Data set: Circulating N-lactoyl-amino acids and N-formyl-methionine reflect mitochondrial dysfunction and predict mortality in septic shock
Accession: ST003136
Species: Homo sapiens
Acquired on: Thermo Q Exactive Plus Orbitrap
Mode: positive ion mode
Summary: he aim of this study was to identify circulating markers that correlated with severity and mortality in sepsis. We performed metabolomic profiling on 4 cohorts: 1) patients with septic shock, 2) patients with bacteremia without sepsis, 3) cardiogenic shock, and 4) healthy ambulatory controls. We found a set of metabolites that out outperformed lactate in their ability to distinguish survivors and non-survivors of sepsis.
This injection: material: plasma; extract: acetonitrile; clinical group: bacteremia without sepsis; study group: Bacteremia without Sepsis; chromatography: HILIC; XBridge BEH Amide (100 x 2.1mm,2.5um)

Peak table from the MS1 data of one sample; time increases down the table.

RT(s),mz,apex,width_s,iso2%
328,294.880,4.1e5,10,-
328,736.713,3.8e5,5,-
328,632.783,3.6e5,7,-
328,121.923,3.6e5,12,-
328,804.671,3.5e5,6,-
328,474.765,3.4e5,7,-
328,716.746,3.3e5,6,-
328,920.756,3.2e5,3,-
328,728.801,3.1e5,3,-
328,586.813,3.1e5,6,-
328,572.761,3.0e5,6,-
328,638.739,2.9e5,8,-
328,610.851,2.9e5,6,-
328,706.695,2.9e5,6,-
328,416.895,2.8e5,7,-
328,632.759,2.8e5,7,-
328,526.772,2.6e5,6,-
328,768.716,2.5e5,10,-
328,169.961,2.5e5,8,-
328,834.689,2.4e5,3,-
328,708.694,2.4e5,6,-
328,474.803,2.4e5,12,-
328,617.771,2.4e5,8,-
328,624.749,2.3e5,7,-
328,589.747,2.3e5,8,-
328,138.933,2.2e5,13,-
328,534.805,2.2e5,7,-
328,770.693,2.1e5,8,-
328,79.990,2.0e5,15,-
328,514.833,2.0e5,8,-
328,390.858,1.9e5,10,-
328,236.903,1.9e5,10,-
328,416.855,1.7e5,9,-
328,86.909,1.6e5,15,-
328,588.751,1.5e5,5,-
328,83.222,1.5e5,10,-
328,114.893,1.4e5,14,-
328,688.718,1.4e5,9,-
328,315.879,1.2e5,7,-
328,612.809,1.2e5,8,-
328,276.868,1.2e5,9,-
328,650.785,1.1e5,6,-
328,182.888,1.1e5,7,-
328,722.725,9.9e4,10,-
328,168.949,8.8e4,7,-
330,532.845,7.9e5,7,-
330,276.850,7.3e5,14,-
330,584.815,7.1e5,7,-
330,194.905,6.4e5,12,-
330,112.896,5.6e5,14,-
330,376.825,4.2e5,9,-
330,376.806,4.1e5,14,-
330,432.851,3.7e5,12,-
330,320.877,2.6e5,10,-
330,610.716,2.4e5,9,-
330,922.755,2.3e5,6,-
330,618.768,2.3e5,5,-
330,572.780,1.7e5,7,-
330,434.830,1.6e5,12,-
330,637.738,1.5e5,5,-
330,835.682,1.4e5,7,-
330,632.802,1.4e5,8,-
330,686.727,1.4e5,5,-
330,534.824,1.2e5,9,-
330,121.916,1.1e5,12,-
330,697.784,1.0e5,6,-
330,333.101,8.2e4,6,-
331,756.839,4.3e5,5,-
331,657.851,4.1e5,3,-
331,132.066,4.0e5,6,-
331,84.911,3.8e5,16,-
331,559.873,3.7e5,5,-
331,176.882,3.4e5,13,-
331,207.978,2.2e5,7,-
331,634.784,1.6e5,8,-
331,466.904,1.5e5,6,-
331,338.851,9.1e4,12,-
331,365.916,7.3e4,5,-
332,557.875,8.9e5,6,-
332,494.944,8.8e5,6,-
332,459.898,7.8e5,6,-
332,655.852,7.3e5,6,-
332,589.911,7.0e5,3,-
332,687.888,6.9e5,5,-
332,300.988,6.8e5,5,-
332,692.898,6.3e5,5,-
332,306.889,5.9e5,6,-
332,502.843,5.9e5,6,-
332,77.927,5.5e5,12,-
332,324.918,5.2e5,6,-
332,366.911,4.8e5,6,-
332,297.978,4.7e5,5,-
332,221.933,4.6e5,6,-
332,698.797,4.4e5,5,-
332,406.864,4.1e5,6,-
332,796.774,4.1e5,5,-
332,172.973,3.8e5,6,-
332,401.856,3.7e5,6,-
332,368.926,3.6e5,6,-
332,562.863,3.5e5,6,-
332,518.874,3.3e5,6,-
332,461.896,3.2e5,5,-
332,420.897,3.1e5,6,-
332,226.941,3.0e5,5,-
332,600.820,2.9e5,6,-
332,496.943,2.9e5,3,-
332,758.838,2.7e5,5,-
332,504.841,2.5e5,6,-
332,564.881,2.5e5,5,-
332,348.957,2.5e5,6,-
332,368.908,2.3e5,5,-
332,464.887,2.1e5,6,-
332,695.785,2.1e5,6,-
332,303.879,1.9e5,5,-
332,662.818,1.7e5,6,-
332,854.815,1.7e5,5,-
332,894.749,1.7e5,5,-
332,616.850,1.6e5,6,-
332,363.900,1.5e5,5,-
332,504.822,1.4e5,5,-
332,270.950,1.4e5,5,-
332,321.908,1.3e5,5,-
332,564.842,1.3e5,5,-
332,235.040,1.1e5,13,-
332,176.953,1.1e5,10,-
332,602.798,1.0e5,6,-
332,79.925,9.8e4,12,-
332,219.947,7.8e4,12,-
333,319.910,4.6e5,6,-
333,94.926,2.3e5,12,-
333,362.855,2.3e5,6,-
333,406.845,2.2e5,7,-
333,136.960,1.7e5,14,-
333,798.773,1.7e5,5,-
333,308.887,1.6e5,5,-
333,153.003,1.5e5,5,-
333,136.917,1.4e5,10,-
334,403.942,7.4e5,5,-
334,155.041,6.6e5,5,-
334,307.964,5.7e5,5,-
334,245.944,3.9e5,5,-
334,341.021,3.9e5,5,-
334,246.004,3.9e5,6,-
334,406.961,3.6e5,5,-
334,109.917,2.7e5,12,-
334,98.926,2.5e5,15,-
334,136.951,2.4e5,15,-
334,176.887,2.1e5,13,-
334,208.986,1.3e5,5,-
334,176.862,9.7e4,15,-
335,634.741,1.1e5,5,-
335,96.934,8.0e4,15,-
337,298.045,8.7e5,4,-
337,405.079,8.2e5,4,-
337,309.100,4.3e5,4,-
337,396.022,3.3e5,4,-
337,136.022,1.3e5,9,-
337,104.071,8.4e4,7,-
337,100.076,7.9e4,8,-
338,232.842,9.2e5,9,-
338,314.787,8.7e5,9,-
338,276.832,7.7e5,8,-
338,376.788,5.8e5,8,-
338,316.785,4.0e5,8,-
338,210.122,2.9e5,5,-
338,118.061,2.4e5,5,-
338,414.744,2.4e5,6,-
338,278.830,2.4e5,18,-
338,370.754,1.9e5,10,-
338,678.654,1.4e5,5,-
338,201.066,1.2e5,6,-
338,438.788,9.8e4,6,-
339,178.951,4.5e5,6,-
339,234.840,2.6e5,10,-
339,476.744,2.3e5,7,-
339,199.001,2.2e5,7,-
339,638.699,1.9e5,6,-
339,576.699,1.4e5,6,-
339,416.741,1.4e5,6,-
339,478.742,1.2e5,5,-
339,640.699,1.1e5,5,-
339,372.752,6.4e4,5,-
340,74.060,7.4e5,5,-
340,103.039,5.6e5,5,-
340,111.148,5.0e5,5,-
340,361.173,3.1e5,5,-
340,118.123,1.3e5,7,-
340,205.086,1.1e5,5,-
340,538.744,9.6e4,6,-
340,168.096,8.1e4,6,-
341,355.012,6.7e5,5,-
341,216.868,1.9e5,6,-
341,161.129,1.2e5,5,-
341,81.045,1.1e5,5,-
341,75.055,5.6e4,6,-
342,129.066,9.2e5,5,-
342,84.081,3.4e5,8,-
344,282.071,6.6e5,3,-
344,357.157,6.5e5,8,-
344,464.952,6.2e5,8,-
